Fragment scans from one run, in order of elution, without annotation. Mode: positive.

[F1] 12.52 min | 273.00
> 55.0531: 21
> 107.0807: 36
> 109.0971: 29
> 119.0873: 23
> 123.0797: 15
> 137.1032: 24
> 143.0867: 75
> 145.1022: 8
> 147.1112: 34
> 149.1320: 34
> 159.1207: 18
> 161.1373: 18
> 179.0831: 19
> 183.1158: 38
> 185.0962: 19
> 187.1114: 29
> 228.1935: 100
> 255.1796: 33
> 255.2010: 45

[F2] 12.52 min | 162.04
> 58.9418: 5
> 70.0638: 8
> 73.0277: 100
> 88.0734: 11
> 92.0551: 2
> 115.9574: 5
> 116.0691: 51
> 126.9719: 19
> 134.0696: 4
> 143.9552: 8
> 144.0628: 6

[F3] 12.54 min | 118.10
> 55.9354: 15
> 57.8880: 3
> 58.0649: 100
> 59.0720: 33
> 59.9297: 17
> 61.9280: 5
> 71.9297: 17
> 72.9369: 39
> 76.9318: 18
> 89.9420: 14

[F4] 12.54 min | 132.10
> 62.9302: 100
> 63.9357: 7
> 64.0627: 4
> 71.9289: 12
> 72.9359: 69
> 73.9375: 22
> 86.0936: 9
> 90.9057: 18
> 90.9361: 13
> 103.9562: 33

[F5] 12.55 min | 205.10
> 79.0488: 32
> 115.0547: 25
> 117.0681: 26
> 123.0821: 79
> 146.0655: 100
> 159.1201: 15

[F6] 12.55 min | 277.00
> 57.0696: 12
> 105.0694: 3
> 123.0413: 5
> 131.0831: 6
> 142.0798: 3
> 144.0916: 3
> 147.0789: 5
> 159.0804: 3
> 159.1178: 7
> 161.0948: 5
> 168.0993: 3
> 173.1351: 4
> 177.0901: 3
> 179.1071: 26
> 183.1149: 7
> 207.0656: 3
> 217.1588: 4
> 217.1796: 3
> 219.1357: 8
> 231.1395: 4
> 231.1486: 2
> 235.1692: 100
> 241.1545: 2
> 259.1310: 4
> 259.1713: 4

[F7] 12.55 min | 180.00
> 98.9653: 85
> 138.1251: 100

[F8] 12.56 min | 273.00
> 67.0553: 39
> 69.0710: 16
> 117.0719: 31
> 145.0981: 23
> 153.0643: 70
> 161.1322: 24
> 195.0942: 40
> 228.1944: 100

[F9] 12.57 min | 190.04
> 105.0650: 100

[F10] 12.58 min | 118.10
> 55.9354: 6
> 58.0649: 100
> 59.0722: 36
> 59.9298: 14
> 61.9258: 6
> 71.9297: 12
> 72.9365: 42
> 76.9317: 10
> 89.9417: 12

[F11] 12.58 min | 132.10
> 61.9284: 6
> 62.9295: 100
> 71.9300: 62
> 72.9323: 99
> 73.9363: 38
> 90.9012: 28
> 90.9416: 28
> 103.9528: 82
> 103.9599: 15

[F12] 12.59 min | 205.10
> 69.0691: 5
> 79.0524: 6
> 93.0714: 24
> 105.0671: 26
> 119.0841: 7
> 123.0452: 14
> 131.0847: 29
> 132.0825: 7
> 144.0930: 15
> 145.0970: 8
> 149.0227: 100
> 163.0197: 24
> 176.0650: 8
> 177.0788: 17
> 177.0920: 34
> 187.1445: 95

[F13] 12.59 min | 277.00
> 57.0690: 7
> 105.0691: 2
> 117.0709: 3
> 123.0483: 4
> 131.0804: 5
> 131.0884: 2
> 157.1114: 2
> 159.0793: 9
> 159.1171: 6
> 163.0714: 4
> 167.0854: 4
> 173.1320: 2
> 177.1239: 6
> 179.1072: 38
> 183.1135: 7
> 189.1208: 3
> 213.1655: 2
> 217.1157: 4
> 217.1561: 6
> 219.1390: 8
> 235.1698: 100
> 241.1486: 3
> 259.1265: 6

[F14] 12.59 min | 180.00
> 73.0290: 21
> 80.0514: 100
> 100.9542: 62

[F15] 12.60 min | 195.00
> 55.0532: 43
> 67.0581: 66
> 69.0688: 14
> 75.0408: 5
> 77.0394: 59
> 93.0628: 8
> 95.0466: 62
> 95.0550: 38
> 107.0441: 6
> 107.0521: 17
> 119.0132: 6
> 119.0841: 6
> 121.0238: 9
> 121.0605: 24
> 121.1113: 85
> 149.0582: 34
> 149.1323: 20
> 167.0677: 100
> 167.1064: 29
> 177.1688: 77

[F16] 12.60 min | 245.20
> 57.9332: 15
> 81.0682: 9
> 117.0732: 11
> 119.0879: 44
> 121.0662: 22
> 157.1043: 51
> 163.1531: 13
> 181.1818: 95
> 185.1000: 55
> 185.1221: 41
> 199.1257: 29
> 199.1416: 100
> 216.8882: 30
> 217.1138: 15
> 227.1846: 61

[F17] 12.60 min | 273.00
> 58.0657: 61
> 79.0618: 24
> 128.0628: 15
> 131.0882: 45
> 144.0405: 32
> 171.1199: 17
> 182.8876: 18
> 201.9271: 19
> 227.1312: 20
> 228.1983: 100
> 255.1773: 21
> 255.2529: 85

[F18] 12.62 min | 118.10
> 55.9332: 6
> 57.9322: 4
> 58.0650: 100
> 59.0720: 25
> 59.9285: 4
> 61.9268: 6
> 71.9294: 11
> 71.9342: 2
> 72.9374: 36
> 76.9319: 9
> 89.9358: 11

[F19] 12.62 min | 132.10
> 55.9344: 16
> 57.9317: 4
> 62.9286: 100
> 71.9292: 13
> 72.9388: 58
> 86.0954: 5
> 90.9033: 5
> 102.9547: 16
> 103.9527: 11
> 103.9576: 29
> 113.9550: 11

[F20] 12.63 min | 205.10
> 81.0733: 12
> 91.0561: 25
> 121.1022: 100
> 122.0632: 14
> 129.0680: 88
> 131.0838: 67
> 149.0211: 55
> 187.1048: 36
> 187.1145: 18

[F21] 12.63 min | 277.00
> 81.0676: 27
> 121.0267: 14
> 123.0787: 7
> 124.9937: 15
> 131.0787: 15
> 131.0860: 10
> 133.1042: 20
> 135.1170: 8
> 149.0575: 11
> 161.1339: 22
> 179.1021: 29
> 185.1339: 18
> 203.1819: 25
> 235.1629: 13
> 235.1704: 83
> 259.1295: 100
> 259.1662: 10
> 259.1780: 10

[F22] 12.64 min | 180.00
> 152.0712: 100

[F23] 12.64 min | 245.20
> 81.0736: 28
> 107.0866: 32
> 109.1022: 24
> 119.0861: 25
> 122.9811: 17
> 129.0776: 26
> 133.0977: 66
> 141.0742: 64
> 143.9729: 37
> 156.9665: 19
> 156.9782: 58
> 158.9953: 10
> 199.1439: 22
> 209.1704: 100
> 227.0154: 81
> 227.1432: 46

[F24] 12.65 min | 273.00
> 57.9349: 20
> 67.0533: 22
> 79.0531: 39
> 93.0683: 38
> 98.9599: 70
> 107.0822: 18
> 109.1022: 28
> 128.0022: 30
> 131.0807: 40
> 139.9926: 31
> 141.0728: 21
> 142.0725: 32
> 157.0990: 77
> 159.1137: 56
> 161.1384: 34
> 171.1155: 23
> 186.0242: 96
> 186.0656: 48
> 205.1606: 25
> 212.1541: 51
> 215.0122: 39
> 223.0938: 53
> 227.1028: 53
> 228.1932: 100
> 228.2167: 27
> 252.1920: 42
> 255.0480: 28
> 267.1772: 58

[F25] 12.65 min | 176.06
> 118.0797: 100

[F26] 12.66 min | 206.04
> 115.8638: 100

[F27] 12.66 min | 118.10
> 55.9339: 17
> 58.0650: 100
> 59.0730: 32
> 59.9290: 9
> 61.9265: 6
> 71.9288: 17
> 72.9370: 34
> 76.9361: 14
> 89.9416: 4

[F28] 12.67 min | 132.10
> 61.9254: 22
> 62.9280: 100
> 71.9289: 3
> 72.9365: 30
> 73.9345: 7
> 73.9382: 15
> 89.9379: 30
> 90.9020: 23
> 90.9370: 4
> 102.9526: 8
> 103.9598: 36

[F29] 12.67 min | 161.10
> 67.0557: 8
> 74.9395: 25
> 77.0397: 47
> 79.0500: 9
> 91.0515: 55
> 105.0721: 54
> 119.0858: 68
> 133.0660: 100
> 133.1002: 33

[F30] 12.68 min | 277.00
> 79.0519: 27
> 91.0535: 14
> 93.0708: 22
> 105.0709: 23
> 117.0634: 16
> 119.0886: 37
> 121.1003: 38
> 123.0427: 34
> 123.1190: 34
> 133.1026: 44
> 135.0796: 26
> 145.1069: 27
> 147.1144: 28
> 157.0930: 9
> 217.1983: 56
> 219.1196: 11
> 235.1747: 81
> 241.1215: 35
> 259.1310: 67
> 259.1620: 100

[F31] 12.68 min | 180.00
> 53.9490: 19
> 91.0535: 100

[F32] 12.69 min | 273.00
> 69.0668: 5
> 95.0903: 6
> 119.0844: 26
> 129.0608: 14
> 139.9885: 14
> 142.0713: 7
> 147.1251: 29
> 155.0914: 22
> 157.0656: 15
> 157.1059: 52
> 175.1453: 12
> 183.1218: 32
> 187.1184: 33
> 193.1647: 8
> 195.1266: 17
> 197.1282: 25
> 199.1459: 17
> 228.1942: 79
> 231.8659: 9
> 237.2216: 18
> 255.2077: 100

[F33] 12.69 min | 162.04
> 69.0704: 5
> 70.0641: 17
> 73.0281: 100
> 88.0740: 26
> 116.0701: 39
> 131.0741: 7
> 134.0629: 7

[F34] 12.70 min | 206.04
> 124.0827: 100

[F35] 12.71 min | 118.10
> 55.9346: 10
> 58.0650: 100
> 59.0726: 33
> 59.9307: 10
> 61.9278: 6
> 71.9304: 9
> 72.9375: 29
> 76.9323: 17
> 89.9391: 5

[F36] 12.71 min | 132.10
> 62.9275: 100
> 71.9291: 22
> 72.9309: 40
> 72.9389: 27
> 73.9368: 28
> 77.0363: 11
> 90.9021: 28
> 90.9371: 12
> 103.9484: 26
> 113.9569: 25

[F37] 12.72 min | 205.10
> 55.9364: 41
> 58.0710: 21
> 81.0690: 25
> 91.0566: 39
> 93.0389: 26
> 117.0682: 89
> 123.0793: 61
> 129.0674: 31
> 149.0270: 100
> 188.0751: 75

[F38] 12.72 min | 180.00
> 94.9741: 100
> 108.0794: 53

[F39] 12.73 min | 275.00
> 55.0534: 11
> 69.0708: 56
> 81.0715: 28
> 83.0864: 39
> 91.0576: 23
> 97.0981: 18
> 97.1072: 12
> 125.0952: 27
> 131.0846: 28
> 133.0670: 14
> 133.0995: 14
> 133.9273: 21
> 147.0867: 22
> 171.1013: 77
> 171.1176: 32
> 175.1125: 32
> 193.1228: 17
> 194.0822: 9
> 213.1661: 9
> 229.1530: 28
> 229.1680: 28
> 257.1537: 74
> 257.1707: 49
> 257.1826: 100

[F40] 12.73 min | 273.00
> 55.0547: 17
> 81.0697: 21
> 95.0863: 7
> 129.0738: 17
> 131.0844: 100
> 145.1073: 41
> 169.0989: 30
> 215.1326: 11
> 227.1329: 23
> 228.1918: 92
> 245.0491: 48
> 255.2073: 36

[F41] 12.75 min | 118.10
> 55.9347: 10
> 58.0642: 100
> 59.0722: 20
> 59.9286: 10
> 61.9245: 7
> 71.9283: 17
> 72.9356: 51
> 74.0579: 2
> 76.9316: 17
> 89.9415: 9

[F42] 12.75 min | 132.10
> 61.9245: 16
> 62.9297: 100
> 71.9254: 6
> 72.9351: 30
> 73.9385: 7
> 89.9426: 14
> 102.9603: 15
> 103.9625: 15
> 113.9534: 11
> 114.1049: 5
> 116.0582: 5

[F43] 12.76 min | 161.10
> 74.9297: 17
> 74.9388: 11
> 77.0367: 11
> 91.0501: 53
> 91.0547: 100
> 105.0724: 26
> 114.9546: 14
> 117.0671: 7
> 119.0888: 74
> 133.0577: 22
> 133.1014: 52
> 145.0653: 35

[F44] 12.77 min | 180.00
> 108.0806: 100
> 138.1000: 13

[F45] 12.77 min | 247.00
> 55.0551: 14
> 67.0528: 6
> 91.0534: 14
> 105.0691: 31
> 107.0901: 12
> 117.0673: 16
> 119.0826: 12
> 121.0589: 4
> 121.0674: 17
> 124.0834: 19
> 128.0636: 8
> 131.0834: 24
> 133.0976: 43
> 141.0746: 16
> 145.0992: 65
> 147.1175: 84
> 159.0895: 5
> 159.1145: 5
> 165.0890: 24
> 173.1247: 10
> 175.1130: 5
> 183.1130: 15
> 187.1438: 31
> 187.1525: 15
> 201.1607: 11
> 211.1497: 38
> 229.1484: 100
> 229.1835: 23

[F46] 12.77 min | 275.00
> 55.0551: 4
> 93.0686: 5
> 97.0972: 11
> 105.0708: 3
> 119.0887: 9
> 121.1035: 18
> 125.0956: 39
> 128.0604: 21
> 130.0641: 9
> 131.0840: 15
> 147.0781: 15
> 147.1223: 3
> 159.0762: 13
> 159.1216: 10
> 171.1002: 25
> 171.1200: 3
> 185.0895: 11
> 257.1749: 100
> 257.2787: 13

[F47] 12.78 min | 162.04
> 57.9361: 7
> 70.0639: 6
> 73.0278: 100
> 98.9606: 12
> 116.0693: 60
> 132.0752: 5
> 144.0583: 8
> 145.0911: 5
> 146.0951: 8

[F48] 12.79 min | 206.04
> 73.0301: 100
> 115.0552: 50

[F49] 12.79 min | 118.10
> 55.9373: 5
> 58.0644: 100
> 59.0725: 31
> 59.0809: 4
> 59.9292: 5
> 61.9279: 5
> 71.9283: 16
> 72.9358: 40
> 76.9329: 14
> 89.9372: 23

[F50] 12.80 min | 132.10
> 62.9293: 100
> 72.9295: 4
> 72.9389: 6
> 73.9352: 16
> 89.9388: 33
> 90.9036: 13
> 103.9568: 68
> 113.9586: 5

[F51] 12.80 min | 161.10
> 71.9276: 6
> 72.9365: 26
> 77.0391: 12
> 84.9641: 56
> 91.0525: 58
> 105.0682: 100
> 115.0509: 76
> 117.0706: 22
> 119.0864: 37
> 133.0636: 62
> 133.1057: 54

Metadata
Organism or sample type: Mus musculus
Mass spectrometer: ABI Sciex 5600 TripleTOF
Material: serum
Genotype: Ahr knockout (Ahr-/-)
Treatment: none (chow diet)
Sample: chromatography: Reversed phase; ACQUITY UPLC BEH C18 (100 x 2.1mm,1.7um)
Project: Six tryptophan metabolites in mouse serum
